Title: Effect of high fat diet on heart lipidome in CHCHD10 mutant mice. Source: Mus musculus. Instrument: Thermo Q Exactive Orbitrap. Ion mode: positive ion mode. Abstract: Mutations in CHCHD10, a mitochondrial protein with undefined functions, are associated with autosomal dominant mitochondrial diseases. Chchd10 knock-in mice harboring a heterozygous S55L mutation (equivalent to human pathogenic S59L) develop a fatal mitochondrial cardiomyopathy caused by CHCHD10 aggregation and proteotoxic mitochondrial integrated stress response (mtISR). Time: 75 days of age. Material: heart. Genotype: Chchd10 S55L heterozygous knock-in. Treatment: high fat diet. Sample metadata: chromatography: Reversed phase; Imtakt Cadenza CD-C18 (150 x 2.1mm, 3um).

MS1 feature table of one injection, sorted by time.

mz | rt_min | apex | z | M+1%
736.575 | 18.86 | 2.4e6 | - | -
806.508 | 18.88 | 3.7e6 | 1 | 39
855.657 | 18.88 | 3.3e6 | 1 | 59
784.663 | 18.92 | 1.4e6 | - | -
341.305 | 18.92 | 7.4e5 | - | -
764.559 | 18.96 | 3.7e6 | 1 | 65
653.549 | 18.96 | 2.9e6 | - | -
773.588 | 19.00 | 4.0e6 | - | -
728.601 | 19.00 | 2.9e6 | - | -
858.597 | 19.00 | 2.3e6 | - | -
816.549 | 19.02 | 1.6e6 | - | -
812.513 | 19.04 | 4.6e6 | - | -
777.641 | 19.04 | 2.9e6 | 1 | 59
791.613 | 19.04 | 2.3e6 | - | -
786.502 | 19.04 | 1.9e6 | - | -
742.538 | 19.04 | 1.4e6 | - | -
812.469 | 19.04 | 1.2e6 | - | -
832.582 | 19.06 | 1.5e6 | - | -
840.572 | 19.06 | 1.4e6 | - | -
850.571 | 19.08 | 1.7e6 | - | -
850.628 | 19.11 | 5.9e6 | 1 | 51
797.654 | 19.11 | 4.8e6 | 1 | 75
759.573 | 19.11 | 2.5e6 | - | -
782.512 | 19.15 | 2.4e6 | - | -
831.653 | 19.15 | 2.2e6 | 1 | 61
785.654 | 19.15 | 1.4e6 | - | -
744.644 | 19.19 | 2.8e6 | - | -
285.242 | 19.19 | 1.3e6 | - | -
635.539 | 19.21 | 4.3e6 | 1 | 55
755.566 | 19.21 | 3.1e6 | - | -
547.472 | 19.21 | 2.0e6 | - | -
777.501 | 19.21 | 1.8e6 | - | -
526.293 | 19.21 | 1.6e6 | - | -
385.273 | 19.21 | 1.6e6 | - | -
611.540 | 19.21 | 1.4e6 | - | -
372.319 | 19.21 | 1.3e6 | - | -
877.675 | 19.23 | 2.3e6 | 1 | 64
392.292 | 19.23 | 1.4e6 | - | -
508.282 | 19.23 | 1.4e6 | - | -
641.514 | 19.23 | 1.3e6 | - | -
